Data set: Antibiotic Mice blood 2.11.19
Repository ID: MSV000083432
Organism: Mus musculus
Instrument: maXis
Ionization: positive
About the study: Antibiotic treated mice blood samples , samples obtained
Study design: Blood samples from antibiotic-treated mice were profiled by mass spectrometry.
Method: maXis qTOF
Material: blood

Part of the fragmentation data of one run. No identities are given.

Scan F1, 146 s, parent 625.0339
622.0291: 100, 623.0327: 29, 540.0090: 16, 477.9892: 6, 541.0105: 4, 475.9927: 4, 558.0172: 4.

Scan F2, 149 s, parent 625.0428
622.0284: 100, 623.0327: 31, 540.0048: 19, 477.9879: 7, 393.9696: 6, 558.0172: 4, 475.9940: 4.

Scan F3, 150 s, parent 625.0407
622.0299: 100, 623.0322: 30, 540.0079: 15, 477.9909: 5.

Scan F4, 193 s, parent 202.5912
130.0654: 100, 127.0322: 46, 159.0679: 41, 158.0591: 39, 103.0525: 27, 131.0720: 18, 160.0209: 12, 190.0339: 9, 126.0247: 8, 99.0120: 7, 160.0737: 7, 146.0526: 7, 100.0224: 6, 111.0571: 6, 128.0342: 6, 170.0729: 6, 175.0461: 6, 143.0261: 6.

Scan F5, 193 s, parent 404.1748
175.0863: 100, 284.0838: 51, 158.0581: 28, 146.0613: 23, 251.1071: 23, 127.0326: 23, 185.0967: 20, 190.0312: 19, 176.0119: 15, 143.0287: 13, 160.0776: 12, 175.0487: 12, 250.0911: 10, 126.0256: 9, 157.0759: 9, 301.1069: 9, 300.0770: 9, 301.0894: 9.

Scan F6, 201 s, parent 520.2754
200.1386: 100, 258.1453: 38, 426.2337: 34, 201.1222: 21, 155.1192: 18, 183.1103: 16, 228.1349: 16, 169.0970: 16, 141.1004: 11, 357.1712: 10, 129.1008: 10, 297.1979: 10, 369.1941: 9, 216.1436: 8, 520.2734: 7, 215.1411: 7, 427.2256: 7, 202.1469: 7.

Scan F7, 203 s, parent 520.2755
200.1385: 100, 258.1432: 33, 169.0959: 17, 228.1314: 16, 183.1153: 15, 426.2351: 15, 201.1446: 10, 129.1000: 7, 155.1187: 7, 201.1270: 7, 427.2325: 6, 297.1924: 6, 337.1869: 6, 357.1701: 5, 141.0992: 5, 240.1365: 5, 138.0973: 4, 202.1266: 4.

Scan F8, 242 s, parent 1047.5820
480.2800: 100, 481.2814: 29, 462.2682: 23, 498.2912: 22, 478.2619: 18, 496.2786: 18, 514.2844: 18, 516.3029: 14, 538.2834: 12, 463.2712: 10, 532.2999: 9, 517.3003: 8, 460.2538: 7, 512.2715: 7, 515.2897: 7, 497.2761: 7, 126.0220: 7, 494.2570: 7.

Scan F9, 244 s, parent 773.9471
480.2782: 100, 481.2816: 28, 498.2888: 23, 462.2679: 19, 516.3002: 9, 482.2805: 8, 499.2928: 7, 463.2719: 6.

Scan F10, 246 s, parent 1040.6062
480.2770: 100, 1031.5873: 74, 1032.5900: 50, 481.2830: 33, 498.2855: 32, 516.2968: 29, 1033.5940: 22, 538.2820: 20, 533.3257: 13, 482.2732: 13, 517.2959: 11, 499.2916: 11, 462.2666: 10, 500.3054: 9, 1034.6013: 7, 539.2839: 7, 481.1924: 6, 1031.4485: 6.

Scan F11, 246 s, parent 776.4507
480.2781: 100, 481.2818: 32, 498.2892: 23, 462.2677: 22, 482.2805: 9, 516.2988: 8, 463.2701: 7, 499.2921: 7, 126.0223: 5.

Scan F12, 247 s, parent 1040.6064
480.2787: 100, 1031.5884: 69, 1032.5952: 43, 516.2967: 43, 481.2845: 36, 538.2769: 24, 498.2960: 22, 1033.5967: 20, 517.3044: 14, 499.2931: 12, 482.2912: 10, 533.3158: 9, 1034.5876: 7, 483.2819: 7, 518.2924: 7, 462.2668: 6, 463.2708: 5, 500.2830: 5.

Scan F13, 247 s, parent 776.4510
480.2780: 100, 481.2809: 33, 462.2677: 22, 498.2886: 22, 482.2794: 10, 516.2999: 8, 499.2926: 7, 463.2709: 7.

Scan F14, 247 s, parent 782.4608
480.2762: 100, 481.2794: 33, 498.2901: 33, 516.3007: 21, 538.2782: 17, 462.2687: 15, 482.2782: 10, 499.2970: 9, 517.3088: 8, 533.3220: 7, 463.2729: 5, 539.2805: 4.

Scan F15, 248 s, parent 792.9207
480.2769: 100, 462.2700: 37, 481.2786: 25, 482.2810: 12, 498.2881: 11, 500.2832: 10, 538.2703: 9, 355.2686: 9, 463.2591: 8, 126.0203: 8, 499.3008: 7, 516.2997: 5, 480.1824: 5, 407.2425: 5, 279.1604: 5, 452.2862: 5, 356.2673: 5, 338.2658: 4.

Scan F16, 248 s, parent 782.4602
480.2780: 100, 498.2876: 31, 481.2810: 25, 516.3025: 25, 538.2818: 16, 462.2671: 15, 482.2821: 8, 533.3256: 7, 517.3044: 7, 463.2717: 5.

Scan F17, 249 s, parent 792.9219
480.2768: 100, 481.2845: 29, 462.2689: 26, 498.2857: 17, 463.2752: 10, 126.0195: 9, 337.2536: 9, 482.2751: 9, 464.2694: 6, 500.2904: 5, 462.1808: 5.

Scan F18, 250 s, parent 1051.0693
480.2766: 100, 481.2850: 37, 516.3004: 21, 498.2965: 20, 1031.5558: 15, 1032.5758: 14, 538.2802: 13, 480.2249: 12, 462.2734: 12, 533.3275: 11, 482.2869: 11, 496.2630: 10, 499.2878: 10, 1033.6208: 10, 483.2995: 8, 517.3008: 7, 803.8884: 5, 463.2716: 5.

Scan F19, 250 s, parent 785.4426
480.2781: 100, 481.2829: 38, 498.2872: 29, 462.2658: 21, 538.2782: 20, 516.2924: 18, 482.2782: 10, 517.2948: 8, 499.2865: 8, 533.3295: 7, 539.2859: 6, 126.0204: 4, 463.2789: 4, 540.2864: 4.

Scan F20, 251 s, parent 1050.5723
480.2780: 100, 481.2809: 51, 498.2889: 49, 516.3016: 29, 1031.5995: 23, 517.3015: 19, 462.2720: 17, 499.2895: 15, 538.2820: 14, 1032.5839: 13, 533.3227: 9, 484.2869: 9, 482.2669: 8, 1033.5677: 6, 497.3032: 6, 1050.5571: 6, 533.2838: 5, 518.2843: 4.

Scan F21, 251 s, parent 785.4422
480.2786: 100, 498.2899: 34, 481.2783: 29, 538.2794: 25, 462.2662: 21, 516.3012: 17, 482.2816: 12, 499.2876: 12, 533.3284: 8, 517.3036: 7, 463.2643: 5, 539.2829: 5.

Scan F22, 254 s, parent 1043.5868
480.2807: 100, 1031.5923: 73, 516.3007: 41, 1033.5981: 33, 498.2920: 32, 1032.5962: 29, 538.2805: 25, 481.2824: 25, 482.2787: 18, 499.2909: 13, 462.2733: 9, 500.2961: 8, 518.3038: 8, 517.3044: 8, 1034.5947: 7, 533.3102: 6, 539.2896: 6, 540.2672: 6.

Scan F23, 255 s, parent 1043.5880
480.2786: 100, 1031.5924: 78, 532.2957: 73, 1032.5981: 64, 498.2883: 41, 481.2837: 37, 516.2958: 35, 533.3000: 24, 1033.6094: 20, 539.2859: 20, 538.2753: 16, 482.2819: 15, 496.2720: 13, 499.2936: 12, 462.2701: 12, 534.3249: 8, 463.2608: 8, 1034.5798: 7.

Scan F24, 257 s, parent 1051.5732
532.2957: 100, 480.2751: 97, 1031.5918: 61, 1032.5884: 61, 516.2972: 54, 538.2769: 38, 533.3091: 33, 498.2884: 32, 514.2877: 21, 1033.5840: 20, 534.3077: 19, 462.2707: 17, 481.2878: 17, 517.3019: 17, 478.2602: 16, 499.2875: 15, 515.2830: 15, 1034.5942: 14.

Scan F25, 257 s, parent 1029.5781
480.2784: 100, 481.2816: 27, 498.2879: 26, 462.2668: 21, 496.2743: 17, 514.2841: 15, 516.2968: 8, 478.2627: 7, 497.2752: 6, 463.2694: 6, 499.2899: 6, 482.2805: 6.

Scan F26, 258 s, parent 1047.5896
478.2646: 100, 496.2747: 82, 514.2863: 80, 532.2946: 49, 479.2672: 35, 497.2771: 28, 480.2741: 25, 515.2950: 21, 533.2977: 16, 498.2843: 11, 516.2875: 11, 536.2705: 10, 481.2789: 7, 460.2541: 6, 499.2946: 5, 462.2672: 5, 534.2990: 4, 531.3125: 4.

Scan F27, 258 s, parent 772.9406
496.2723: 100, 480.2769: 84, 514.2833: 50, 478.2613: 36, 497.2757: 33, 481.2816: 30, 498.2826: 30, 515.2833: 16, 479.2635: 16, 462.2675: 15, 516.2950: 13, 499.2900: 12, 460.2525: 10, 482.2839: 10, 335.2397: 6, 126.0230: 5, 355.2626: 5, 517.2986: 5.

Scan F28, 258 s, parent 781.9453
496.2738: 100, 478.2637: 69, 514.2875: 66, 480.2764: 58, 497.2761: 26, 479.2668: 26, 498.2857: 22, 481.2884: 20, 532.2890: 20, 462.2682: 19, 515.2884: 17, 536.2690: 14, 516.2964: 10, 126.0204: 9, 460.2519: 8, 533.3049: 7, 520.2702: 6, 538.2767: 6.

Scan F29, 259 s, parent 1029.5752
496.2745: 100, 497.2779: 29, 480.2788: 28, 498.2837: 17, 478.2631: 15, 514.2847: 13, 462.2681: 11, 481.2832: 7, 515.2900: 4.

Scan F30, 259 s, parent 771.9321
496.2745: 100, 480.2791: 28, 497.2770: 27, 478.2661: 16, 498.2814: 15, 462.2678: 13, 514.2880: 10, 481.2834: 10, 126.0226: 6, 460.2533: 5, 479.2682: 4, 463.2728: 4, 516.3029: 4.

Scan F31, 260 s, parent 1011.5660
498.2906: 100, 496.2763: 37, 480.2775: 34, 462.2688: 28, 499.2952: 18, 497.2767: 11, 481.2834: 11, 500.2993: 10, 463.2667: 9, 126.0226: 6, 386.2004: 6, 499.2470: 6, 514.2897: 5, 478.2697: 4.

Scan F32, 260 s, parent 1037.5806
496.2755: 100, 497.2786: 27, 498.2891: 23, 480.2758: 22, 531.3105: 21, 536.2708: 19, 532.3188: 17, 516.2990: 17, 514.2837: 16, 1029.5704: 15, 1030.6007: 10, 1031.6003: 10, 499.2885: 10, 533.3073: 9, 515.2885: 9, 1027.5630: 8, 481.2873: 7, 1033.5681: 7.

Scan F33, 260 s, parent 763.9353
496.2734: 100, 498.2870: 63, 480.2845: 48, 462.2680: 46, 497.2719: 33, 126.0239: 24, 481.2820: 23, 478.2601: 21, 499.2802: 20, 337.2622: 11, 500.2893: 9, 462.1838: 7, 355.2706: 7, 463.2802: 6, 386.1976: 6, 498.2190: 6, 482.2957: 6, 386.1591: 6.

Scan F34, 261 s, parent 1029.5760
496.2739: 100, 480.2791: 73, 497.2787: 35, 498.2880: 33, 462.2682: 27, 481.2803: 22, 478.2630: 18, 514.2861: 17, 463.2707: 8, 499.2936: 8, 482.2829: 8, 479.2638: 7, 515.2906: 6, 516.2983: 6, 126.0245: 4.

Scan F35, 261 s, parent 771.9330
496.2744: 100, 480.2788: 98, 498.2878: 37, 462.2689: 34, 481.2821: 30, 497.2787: 23, 514.2860: 22, 478.2624: 17, 516.2993: 11, 463.2703: 11, 499.2888: 10, 126.0218: 7, 479.2708: 7, 460.2564: 6, 482.2785: 5, 464.2685: 5.

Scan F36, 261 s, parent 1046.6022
496.2734: 100, 531.3061: 34, 514.2808: 31, 498.2925: 27, 497.2787: 25, 532.2975: 20, 1011.5691: 16, 533.3235: 16, 516.3031: 14, 480.2735: 11, 1031.5940: 11, 534.3274: 10, 499.2911: 9, 536.2661: 9, 515.3032: 9, 991.5587: 8, 1012.5995: 8, 1009.5447: 8.

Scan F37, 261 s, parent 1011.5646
496.2737: 100, 498.2851: 37, 497.2775: 30, 478.2634: 20, 480.2786: 19, 499.2906: 11, 462.2700: 10, 126.0220: 7, 481.2798: 6, 460.2514: 6, 500.2910: 5, 479.2634: 5, 463.2677: 4.

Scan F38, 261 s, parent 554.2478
552.2328: 100, 534.2210: 39, 536.2441: 29, 371.2510: 14, 500.2060: 12, 126.0245: 9, 552.1118: 9, 148.0046: 8, 535.2249: 8, 524.2233: 8, 518.2335: 7, 295.2415: 7, 335.2557: 7, 545.2191: 7, 208.0627: 6, 507.2363: 6, 534.2811: 6, 496.2432: 6.

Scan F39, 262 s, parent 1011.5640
496.2733: 100, 498.2870: 31, 478.2626: 30, 497.2781: 28, 464.2830: 27, 514.2851: 22, 480.2780: 20, 460.2525: 13, 462.2709: 12, 499.2924: 10, 479.2663: 7, 465.2866: 7, 515.2849: 5, 482.2924: 5, 481.2810: 5, 516.2969: 4.

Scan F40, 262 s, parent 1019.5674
516.2997: 100, 498.2892: 89, 480.2792: 49, 517.3029: 40, 499.2917: 37, 496.2749: 31, 462.2672: 29, 1015.5982: 29, 1016.6006: 27, 464.2811: 21, 481.2823: 20, 500.2983: 17, 1017.6058: 15, 482.2885: 14, 518.3013: 14, 463.2723: 12, 514.2840: 12, 497.2811: 9.

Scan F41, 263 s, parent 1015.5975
462.2681: 100, 480.2793: 77, 498.2896: 65, 463.2726: 32, 516.3000: 31, 481.2824: 22, 464.2799: 21, 499.2918: 18, 517.3048: 9, 337.2529: 7, 482.2837: 7, 500.2947: 6, 465.2836: 6, 496.2732: 5.

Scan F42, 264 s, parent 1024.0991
516.3004: 100, 498.2894: 86, 1015.6008: 49, 480.2780: 39, 1016.6058: 35, 517.3047: 31, 499.2907: 27, 462.2682: 22, 1017.6061: 15, 481.2844: 12, 496.2755: 9, 500.2922: 9, 518.3016: 7, 1013.5859: 5, 463.2734: 5, 464.2830: 5, 1018.6115: 5, 514.2840: 4.

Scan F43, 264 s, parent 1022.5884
516.2981: 100, 498.2912: 77, 1015.6000: 38, 480.2805: 36, 517.3042: 25, 1016.5997: 24, 499.2921: 23, 462.2687: 19, 1017.6036: 11, 518.3023: 11, 463.2714: 10, 481.2894: 10, 482.2874: 8, 500.2957: 8, 1018.6173: 6, 1013.5624: 6, 496.2782: 5, 519.3029: 5.

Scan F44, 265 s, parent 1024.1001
516.3011: 100, 498.2878: 62, 480.2789: 45, 1015.6016: 24, 517.3016: 22, 462.2691: 21, 1016.6038: 19, 499.2893: 17, 481.2761: 13, 518.3035: 10, 500.2899: 8, 480.2208: 7, 1017.5938: 5, 1014.6096: 4.

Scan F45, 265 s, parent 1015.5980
480.2783: 100, 462.2675: 99, 498.2896: 92, 516.3024: 45, 463.2741: 37, 499.3031: 19, 517.3005: 16, 481.2822: 15, 500.2850: 13, 464.2813: 8, 337.2504: 8, 482.2738: 7, 518.2978: 7, 481.2446: 6, 462.1999: 6, 480.0803: 5, 465.2720: 4, 338.2559: 4.

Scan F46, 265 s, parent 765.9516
462.2707: 100, 480.2792: 69, 498.2892: 54, 516.3044: 34, 463.2707: 26, 481.2772: 20, 499.2916: 14, 464.2745: 11, 337.2536: 8, 482.2955: 8, 517.2969: 7, 518.3065: 5, 483.2914: 5.

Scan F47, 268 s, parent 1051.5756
1031.5906: 100, 516.2993: 72, 1032.5938: 70, 498.2918: 65, 480.2768: 44, 533.3281: 43, 499.2953: 30, 463.2696: 26, 462.2702: 22, 534.3232: 21, 518.3049: 17, 1033.5988: 17, 500.2936: 16, 517.2978: 16, 538.2825: 13, 535.3279: 13, 1051.5608: 12, 1034.6157: 12.

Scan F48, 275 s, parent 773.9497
462.2685: 100, 480.2799: 71, 498.2899: 65, 516.3008: 37, 463.2719: 31, 481.2819: 22, 499.2923: 19, 517.3050: 12, 337.2549: 11, 464.2714: 9, 500.2916: 7, 482.2812: 6.

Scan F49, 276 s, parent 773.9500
462.2691: 100, 498.2909: 67, 480.2795: 67, 516.3003: 35, 463.2724: 27, 481.2835: 21, 499.2923: 18, 517.3049: 11, 337.2540: 10, 464.2703: 9, 500.2868: 6, 482.2812: 5.

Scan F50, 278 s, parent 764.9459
462.2728: 100, 480.2798: 90, 498.2913: 65, 463.2728: 35, 499.2984: 34, 481.2863: 32, 516.3000: 25, 337.2516: 9, 517.3023: 9, 500.2930: 7, 500.3351: 7, 482.2864: 7, 463.1855: 5, 126.0234: 5, 483.2942: 5, 480.2084: 4.

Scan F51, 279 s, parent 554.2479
554.2485: 100, 536.2415: 25, 148.0023: 7, 537.2416: 6, 538.2508: 4, 518.2284: 3, 484.2431: 3, 500.2187: 2, 536.1884: 2, 126.0241: 2, 395.2567: 2, 184.0717: 2, 552.2471: 2, 501.2206: 2, 237.9705: 2, 462.2691: 2, 396.2602: 2, 534.2053: 2.

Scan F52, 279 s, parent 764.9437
498.2877: 100, 480.2787: 96, 462.2650: 84, 463.2736: 35, 481.2852: 34, 516.2966: 31, 499.2897: 22, 337.2546: 13, 464.2808: 12, 554.2474: 10, 500.2909: 9, 517.3013: 8, 245.1155: 7, 499.0945: 7, 352.1537: 7, 498.2388: 7, 338.2747: 7, 514.2272: 6.

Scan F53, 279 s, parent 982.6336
462.2698: 100, 480.2777: 88, 498.2885: 55, 516.3010: 41, 463.2713: 35, 481.2749: 28, 464.2694: 15, 499.2974: 14, 482.2690: 13, 337.2394: 10, 338.2559: 9, 230.0892: 8, 501.2885: 7, 517.2925: 7, 251.1800: 7, 560.2576: 7, 209.1434: 6, 570.2474: 6.

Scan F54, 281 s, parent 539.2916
148.0058: 100, 395.2632: 30, 484.2563: 22, 414.2782: 16, 337.2561: 14, 413.2668: 13, 502.2577: 11, 147.1155: 11, 486.2613: 10, 338.2601: 10, 121.1000: 9, 520.2682: 9, 502.2265: 9, 320.2519: 8, 149.0094: 8, 177.1212: 8, 521.2649: 8, 157.1048: 8.

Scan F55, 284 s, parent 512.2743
126.0232: 100, 337.2552: 73, 480.2862: 56, 355.2654: 48, 462.2768: 47, 319.2501: 30, 199.1479: 28, 121.1012: 25, 227.1814: 24, 209.1329: 23, 227.1427: 20, 351.2385: 20, 269.1871: 19, 173.1344: 19, 208.0649: 19, 249.1649: 17, 143.0895: 17, 229.1539: 16.

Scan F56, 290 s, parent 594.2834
594.2855: 100, 576.2786: 27, 577.2921: 14, 319.2479: 11, 554.2438: 8, 184.0712: 7, 578.2579: 7, 416.3328: 6, 127.0256: 5, 315.1819: 5, 519.2427: 5, 145.1057: 5, 148.0064: 5, 581.9901: 5, 419.2122: 5, 204.0297: 5, 462.2776: 5, 555.2241: 5.

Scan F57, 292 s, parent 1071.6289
520.3157: 100, 521.3181: 34, 556.3314: 30, 522.3188: 19, 462.2665: 12, 538.3215: 9, 498.2947: 9, 480.2823: 8, 344.1965: 8, 499.2989: 7, 517.3193: 7, 540.3171: 6, 1067.5438: 6, 558.3491: 6, 502.3110: 6, 557.3344: 6, 231.0958: 6, 557.3663: 5.

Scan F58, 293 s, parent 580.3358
148.0039: 100, 542.2941: 26, 526.2965: 22, 544.3087: 18, 429.3350: 16, 524.2806: 12, 545.2987: 10, 253.1978: 9, 527.3154: 9, 411.3309: 8, 536.1844: 8, 397.3005: 7, 506.3080: 7, 150.0011: 7, 184.0871: 7, 165.1664: 7, 411.2834: 6, 121.0335: 6.

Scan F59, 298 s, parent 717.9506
430.2964: 100, 412.2877: 69, 504.2654: 58, 448.3077: 58, 466.3178: 31, 431.2980: 29, 413.2834: 25, 449.3131: 18, 337.2418: 14, 505.2699: 14, 467.3267: 12, 522.2895: 10, 485.2854: 10, 260.1086: 8, 338.2626: 6, 490.3239: 5, 175.0657: 5, 119.9820: 5.

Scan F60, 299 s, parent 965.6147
430.2950: 100, 466.3158: 81, 412.2837: 78, 448.3061: 58, 413.2868: 28, 464.2817: 26, 431.2987: 22, 467.3203: 20, 465.2883: 10, 337.2538: 8, 449.3137: 8, 482.2975: 7, 965.6063: 6, 468.3251: 6, 432.2990: 6.
